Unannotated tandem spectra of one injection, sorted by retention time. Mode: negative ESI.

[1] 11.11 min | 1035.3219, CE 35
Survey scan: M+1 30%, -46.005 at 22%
mz=515.0959 int=9.8
mz=808.9795 int=62.4
mz=855.3616 int=11.6
mz=884.7462 int=38.7
mz=906.6650 int=9.1
mz=915.2598 int=7.6
mz=932.7072 int=16.7
mz=951.0548 int=40.9
mz=967.3340 int=76.4
mz=967.9780 int=34.2
mz=986.7474 int=47.1
mz=988.9886 int=53.2
mz=1001.8481 int=86.8
mz=1011.7480 int=55.1
mz=1016.6487 int=100.0
mz=1017.4719 int=50.2
mz=1025.7156 int=37.5

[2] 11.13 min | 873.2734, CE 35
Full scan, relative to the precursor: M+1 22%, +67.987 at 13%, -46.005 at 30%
mz=704.7523 int=11.7
mz=722.7748 int=14.6
mz=738.9993 int=2.3
mz=740.7469 int=2.9
mz=742.8931 int=2.4
mz=775.0466 int=2.3
mz=782.8875 int=3.6
mz=795.0402 int=6.1
mz=804.0873 int=5.3
mz=812.9641 int=9.6
mz=818.7399 int=3.5
mz=824.4149 int=5.7
mz=826.8192 int=11.4
mz=836.6102 int=7.2
mz=846.2791 int=3.9
mz=850.0409 int=12.5
mz=854.7573 int=100.0
mz=855.6541 int=5.1
mz=863.8082 int=3.6
mz=864.7067 int=5.4

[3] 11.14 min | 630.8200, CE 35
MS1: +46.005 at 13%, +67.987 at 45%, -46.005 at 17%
mz=427.0065 int=6.8
mz=481.0927 int=2.1
mz=486.9440 int=5.3
mz=504.1356 int=5.0
mz=528.7762 int=18.5
mz=544.9836 int=14.5
mz=546.9515 int=26.2
mz=559.8150 int=11.2
mz=562.0193 int=5.0
mz=562.9764 int=23.5
mz=584.1514 int=6.4
mz=584.8801 int=5.5
mz=588.8527 int=2.0
mz=595.8926 int=3.8
mz=603.6990 int=2.9
mz=612.2664 int=100.0
mz=612.9935 int=86.6
mz=614.1329 int=4.1
mz=628.2128 int=5.2

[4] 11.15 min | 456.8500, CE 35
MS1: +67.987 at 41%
mz=420.8916 int=34.8
mz=438.8793 int=100.0

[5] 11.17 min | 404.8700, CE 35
mz=334.0641 int=7.1
mz=344.9893 int=5.2
mz=360.8745 int=2.7
mz=365.9802 int=3.3
mz=376.3069 int=2.4
mz=381.0458 int=3.1
mz=387.0387 int=100.0
mz=388.0320 int=9.2

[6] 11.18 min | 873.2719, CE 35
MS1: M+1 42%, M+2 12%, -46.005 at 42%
mz=485.2354 int=2.4
mz=646.8559 int=4.9
mz=693.0943 int=2.2
mz=702.3789 int=4.0
mz=704.6793 int=17.4
mz=710.9822 int=7.0
mz=722.7537 int=18.4
mz=732.1589 int=5.3
mz=742.8036 int=3.9
mz=743.8717 int=3.2
mz=752.8128 int=2.9
mz=765.0568 int=4.6
mz=774.2292 int=5.4
mz=774.8696 int=7.2
mz=788.8575 int=7.8
mz=792.0093 int=10.0
mz=792.7127 int=2.9
mz=793.9244 int=2.9
mz=804.0811 int=2.3
mz=806.8617 int=3.2
mz=812.9030 int=3.1
mz=814.7189 int=4.3
mz=816.1774 int=2.1
mz=818.4719 int=2.6
mz=823.7319 int=12.4
mz=824.3741 int=3.4
mz=826.7812 int=20.9
mz=828.8205 int=11.2
mz=836.6893 int=8.0
mz=837.8344 int=5.4
mz=842.9366 int=2.7
mz=846.0783 int=13.0
mz=846.8083 int=3.9
mz=854.6625 int=100.0
mz=855.3566 int=8.5
mz=863.5573 int=8.6

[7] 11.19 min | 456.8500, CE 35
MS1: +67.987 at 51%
mz=420.8700 int=32.9
mz=438.8697 int=100.0

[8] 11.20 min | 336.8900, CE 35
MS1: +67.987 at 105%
mz=300.9986 int=4.9
mz=318.8861 int=100.0

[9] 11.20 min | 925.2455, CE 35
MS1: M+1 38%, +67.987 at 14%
mz=383.1560 int=3.5
mz=485.2573 int=3.3
mz=502.8036 int=3.1
mz=545.2084 int=9.5
mz=587.2697 int=5.5
mz=604.9619 int=2.2
mz=647.3260 int=2.5
mz=707.3818 int=8.7
mz=749.1913 int=7.1
mz=827.2798 int=100.0
mz=907.2881 int=25.8

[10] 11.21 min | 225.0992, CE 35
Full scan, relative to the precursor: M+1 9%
mz=87.9623 int=2.8
mz=109.9898 int=3.3
mz=153.9680 int=100.0
mz=163.0014 int=32.2
mz=181.1134 int=5.6
mz=207.0948 int=6.4

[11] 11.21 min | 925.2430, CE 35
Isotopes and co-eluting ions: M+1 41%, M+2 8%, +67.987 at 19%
mz=323.0523 int=2.4
mz=341.1045 int=2.6
mz=383.1865 int=4.3
mz=425.1030 int=2.5
mz=443.0215 int=2.8
mz=485.2635 int=6.0
mz=502.8550 int=3.6
mz=545.2260 int=10.8
mz=587.1755 int=7.7
mz=605.0493 int=3.4
mz=665.1397 int=7.0
mz=707.2388 int=11.8
mz=749.1852 int=9.5
mz=827.2676 int=100.0
mz=827.8928 int=2.8
mz=907.2606 int=30.4

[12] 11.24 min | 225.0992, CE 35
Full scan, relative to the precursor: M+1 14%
mz=87.9685 int=3.2
mz=110.0135 int=4.3
mz=153.9816 int=100.0
mz=162.9935 int=35.4
mz=181.0112 int=5.1
mz=207.0920 int=6.5

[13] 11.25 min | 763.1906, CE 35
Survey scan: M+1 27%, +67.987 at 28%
mz=221.2149 int=5.2
mz=340.9495 int=11.1
mz=383.2230 int=20.4
mz=407.3737 int=2.8
mz=545.4337 int=10.3
mz=587.2167 int=9.2
mz=598.7834 int=2.9
mz=601.1584 int=9.1
mz=665.3834 int=63.2
mz=686.8592 int=4.2
mz=694.9724 int=5.5
mz=703.3317 int=2.9
mz=708.9302 int=6.5
mz=726.8386 int=69.9
mz=735.9351 int=10.3
mz=739.9550 int=7.2
mz=744.8954 int=100.0
mz=745.9687 int=3.8

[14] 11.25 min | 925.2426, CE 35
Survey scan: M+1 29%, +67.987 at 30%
mz=383.3207 int=3.9
mz=485.2088 int=6.0
mz=503.1726 int=2.8
mz=545.1665 int=4.9
mz=587.1246 int=4.2
mz=605.1335 int=2.7
mz=707.3382 int=5.1
mz=749.2117 int=9.3
mz=827.3201 int=100.0
mz=876.0843 int=4.2
mz=889.1453 int=4.2
mz=897.8518 int=5.2
mz=906.7275 int=8.6
mz=907.4425 int=13.9

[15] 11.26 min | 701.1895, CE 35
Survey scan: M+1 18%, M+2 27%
mz=221.0489 int=2.8
mz=280.8644 int=2.2
mz=341.1068 int=9.0
mz=383.2493 int=8.1
mz=424.9147 int=8.1
mz=443.0927 int=5.6
mz=502.9691 int=10.3
mz=545.2101 int=20.4
mz=587.2036 int=25.8
mz=605.1041 int=4.4
mz=646.8050 int=2.0
mz=665.1966 int=100.0
mz=682.8096 int=8.7

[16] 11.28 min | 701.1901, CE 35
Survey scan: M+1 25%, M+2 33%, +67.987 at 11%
mz=341.0634 int=9.2
mz=383.2216 int=6.4
mz=425.0311 int=8.0
mz=442.9991 int=7.5
mz=502.9274 int=9.7
mz=545.2853 int=19.7
mz=587.2038 int=16.9
mz=665.3128 int=100.0
mz=682.7523 int=3.5

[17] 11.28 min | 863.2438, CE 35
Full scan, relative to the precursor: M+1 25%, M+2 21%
mz=383.2147 int=2.3
mz=442.8636 int=2.2
mz=485.2431 int=8.1
mz=503.0016 int=4.2
mz=545.3044 int=3.7
mz=587.1971 int=4.9
mz=605.0661 int=5.0
mz=665.1927 int=8.1
mz=707.2676 int=5.0
mz=749.1911 int=7.7
mz=827.2418 int=100.0

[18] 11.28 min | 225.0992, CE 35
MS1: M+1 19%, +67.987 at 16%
mz=87.9607 int=3.3
mz=110.0516 int=3.9
mz=153.9562 int=100.0
mz=163.0434 int=32.7
mz=181.1530 int=5.2
mz=207.1085 int=7.2

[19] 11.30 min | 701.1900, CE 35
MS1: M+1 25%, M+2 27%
mz=341.0932 int=7.3
mz=383.2844 int=8.5
mz=425.0411 int=8.8
mz=443.0547 int=8.5
mz=503.0302 int=8.7
mz=545.2390 int=22.5
mz=587.1459 int=21.0
mz=605.0816 int=7.0
mz=654.6927 int=2.0
mz=665.2171 int=100.0

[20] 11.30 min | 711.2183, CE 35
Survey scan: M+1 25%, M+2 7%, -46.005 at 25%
mz=485.2450 int=2.0
mz=502.9836 int=5.7
mz=514.9883 int=2.8
mz=560.8130 int=2.4
mz=584.6695 int=3.1
mz=594.9804 int=5.1
mz=605.2540 int=3.6
mz=626.6319 int=6.9
mz=636.7050 int=15.8
mz=642.6526 int=54.3
mz=643.7056 int=6.9
mz=650.8236 int=5.3
mz=652.6687 int=9.6
mz=654.0380 int=6.3
mz=660.9866 int=2.7
mz=665.0920 int=100.0
mz=673.1418 int=19.1
mz=675.0092 int=10.2
mz=687.6339 int=5.6
mz=692.8705 int=5.9

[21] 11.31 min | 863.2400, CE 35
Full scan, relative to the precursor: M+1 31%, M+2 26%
mz=341.0052 int=4.5
mz=383.2440 int=4.3
mz=425.1060 int=2.4
mz=442.9360 int=2.9
mz=485.3181 int=10.3
mz=503.0209 int=6.1
mz=545.3033 int=4.8
mz=587.0948 int=4.1
mz=604.9592 int=7.0
mz=665.0198 int=17.0
mz=707.2933 int=7.4
mz=749.1650 int=10.3
mz=767.1417 int=2.7
mz=827.2711 int=100.0

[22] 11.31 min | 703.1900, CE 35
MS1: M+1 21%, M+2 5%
mz=221.1345 int=2.8
mz=280.9663 int=2.6
mz=341.0056 int=14.9
mz=341.9462 int=3.4
mz=383.1611 int=8.2
mz=384.0858 int=6.3
mz=425.1307 int=10.6
mz=426.1848 int=3.6
mz=442.9442 int=8.0
mz=443.9966 int=6.0
mz=502.9356 int=12.1
mz=504.0039 int=3.8
mz=504.9589 int=2.4
mz=545.2038 int=23.4
mz=546.2390 int=14.0
mz=547.3735 int=2.7
mz=587.1616 int=24.0
mz=588.1700 int=15.7
mz=589.1678 int=4.0
mz=604.9361 int=5.3
mz=605.8743 int=5.8
mz=634.6332 int=5.2
mz=656.8504 int=3.9
mz=665.2515 int=100.0
mz=666.2491 int=69.7
mz=667.3197 int=31.4

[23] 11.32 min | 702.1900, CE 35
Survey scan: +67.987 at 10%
mz=280.9567 int=2.2
mz=340.9427 int=13.1
mz=341.9879 int=2.1
mz=383.2072 int=8.8
mz=425.0389 int=10.9
mz=426.0692 int=2.8
mz=442.8839 int=9.0
mz=502.9965 int=9.3
mz=545.2101 int=20.1
mz=546.2972 int=5.0
mz=587.1581 int=21.1
mz=588.2877 int=4.7
mz=605.0416 int=9.3
mz=606.1531 int=2.4
mz=665.2278 int=100.0
mz=666.2562 int=31.3

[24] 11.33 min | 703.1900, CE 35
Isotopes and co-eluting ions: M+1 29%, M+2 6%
mz=221.0968 int=2.3
mz=280.9246 int=2.0
mz=341.0061 int=12.8
mz=341.9833 int=3.9
mz=383.2098 int=9.2
mz=384.1767 int=2.8
mz=425.0651 int=10.8
mz=426.0795 int=5.1
mz=442.9402 int=11.3
mz=444.1078 int=3.5
mz=503.0286 int=13.6
mz=504.0511 int=5.7
mz=545.3156 int=21.9
mz=546.3126 int=7.0
mz=547.3031 int=3.8
mz=587.1250 int=23.1
mz=588.2161 int=16.1
mz=589.1705 int=5.1
mz=605.0576 int=8.2
mz=606.1781 int=5.2
mz=634.6138 int=3.3
mz=656.8147 int=7.3
mz=665.2626 int=100.0
mz=666.2592 int=68.5
mz=667.3408 int=26.9

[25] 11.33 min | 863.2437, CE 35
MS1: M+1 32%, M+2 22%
mz=341.0561 int=2.1
mz=383.1487 int=2.1
mz=442.7385 int=2.5
mz=485.3145 int=10.2
mz=502.9919 int=5.1
mz=545.1949 int=7.4
mz=587.2400 int=4.8
mz=605.1583 int=6.6
mz=665.1268 int=11.5
mz=707.3199 int=9.0
mz=749.2335 int=8.8
mz=767.1323 int=2.1
mz=794.5231 int=2.2
mz=827.2875 int=100.0

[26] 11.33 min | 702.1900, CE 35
mz=340.9746 int=11.0
mz=383.2671 int=6.4
mz=425.0446 int=11.1
mz=443.0039 int=9.4
mz=502.9677 int=11.5
mz=504.0235 int=2.2
mz=545.2415 int=20.7
mz=546.3465 int=2.9
mz=587.1517 int=24.6
mz=588.1268 int=4.4
mz=605.0099 int=7.1
mz=665.2488 int=100.0
mz=666.2937 int=19.2

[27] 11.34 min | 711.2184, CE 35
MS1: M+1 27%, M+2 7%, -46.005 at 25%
mz=291.9821 int=2.2
mz=327.0156 int=2.6
mz=516.3591 int=2.1
mz=554.7973 int=7.9
mz=558.7974 int=9.6
mz=560.7319 int=4.2
mz=563.0494 int=8.8
mz=564.7085 int=3.4
mz=570.7308 int=2.9
mz=576.7256 int=19.8
mz=578.7298 int=15.2
mz=586.4140 int=13.6
mz=594.7757 int=3.6
mz=596.7339 int=14.4
mz=628.6860 int=10.5
mz=634.7144 int=3.3
mz=636.8380 int=30.4
mz=638.6186 int=18.7
mz=644.7763 int=100.0
mz=650.2856 int=2.9
mz=652.5991 int=14.0
mz=653.7401 int=10.4
mz=654.6937 int=60.4
mz=666.3624 int=46.8
mz=669.8074 int=9.3
mz=672.4671 int=4.8
mz=674.1303 int=6.3
mz=674.8049 int=7.5
mz=676.6225 int=11.5
mz=684.4290 int=5.2
mz=690.6724 int=3.8
mz=694.7802 int=9.4

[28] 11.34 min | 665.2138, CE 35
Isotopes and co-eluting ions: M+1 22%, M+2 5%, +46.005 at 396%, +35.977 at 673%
mz=221.1191 int=9.2
mz=323.2075 int=6.7
mz=341.2241 int=14.2
mz=383.2834 int=5.7
mz=407.2868 int=22.5
mz=425.1868 int=20.3
mz=437.2195 int=5.0
mz=442.9807 int=3.2
mz=485.2075 int=100.0
mz=503.0941 int=8.7
mz=528.6765 int=11.2
mz=545.1728 int=5.1
mz=546.7266 int=2.2
mz=548.6891 int=17.0
mz=580.5029 int=6.5
mz=583.7789 int=2.1
mz=587.1531 int=7.6
mz=590.5640 int=4.9
mz=596.5878 int=58.5
mz=604.9789 int=9.5
mz=606.6305 int=13.0
mz=618.7681 int=25.8
mz=626.7844 int=14.7
mz=628.7436 int=26.3
mz=641.7858 int=2.5
mz=646.9376 int=3.2

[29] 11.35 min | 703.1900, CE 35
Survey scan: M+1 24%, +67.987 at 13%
mz=340.9667 int=15.6
mz=342.1004 int=4.5
mz=383.2512 int=9.3
mz=384.2432 int=4.1
mz=425.0543 int=10.6
mz=426.1654 int=4.7
mz=442.9983 int=14.2
mz=444.0783 int=4.7
mz=502.9986 int=11.9
mz=504.1194 int=4.2
mz=545.2244 int=27.5
mz=546.2806 int=9.1
mz=547.3311 int=4.0
mz=566.6499 int=3.4
mz=576.6307 int=2.8
mz=584.8051 int=2.1
mz=587.1264 int=28.7
mz=588.2077 int=14.2
mz=589.1522 int=4.7
mz=605.0817 int=11.5
mz=606.1981 int=6.4
mz=607.0141 int=2.8
mz=644.9001 int=3.3
mz=656.8357 int=10.1
mz=665.2590 int=100.0
mz=666.3253 int=68.9
mz=667.3818 int=29.9

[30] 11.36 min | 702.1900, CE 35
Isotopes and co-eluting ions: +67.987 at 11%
mz=280.9133 int=2.2
mz=341.0063 int=10.6
mz=383.2173 int=7.3
mz=425.0585 int=10.6
mz=442.9791 int=10.8
mz=503.0849 int=11.4
mz=545.2676 int=21.7
mz=546.2884 int=3.0
mz=587.1818 int=23.3
mz=588.1661 int=4.3
mz=605.0323 int=9.3
mz=665.2780 int=100.0
mz=666.3044 int=19.9

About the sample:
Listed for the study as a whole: food metagenome, blank sample
Instrument: LTQ-FT (Thermo Fisher Scientific)
Run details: organism: food metagenome; food: Pork sausage Vienna
Dataset: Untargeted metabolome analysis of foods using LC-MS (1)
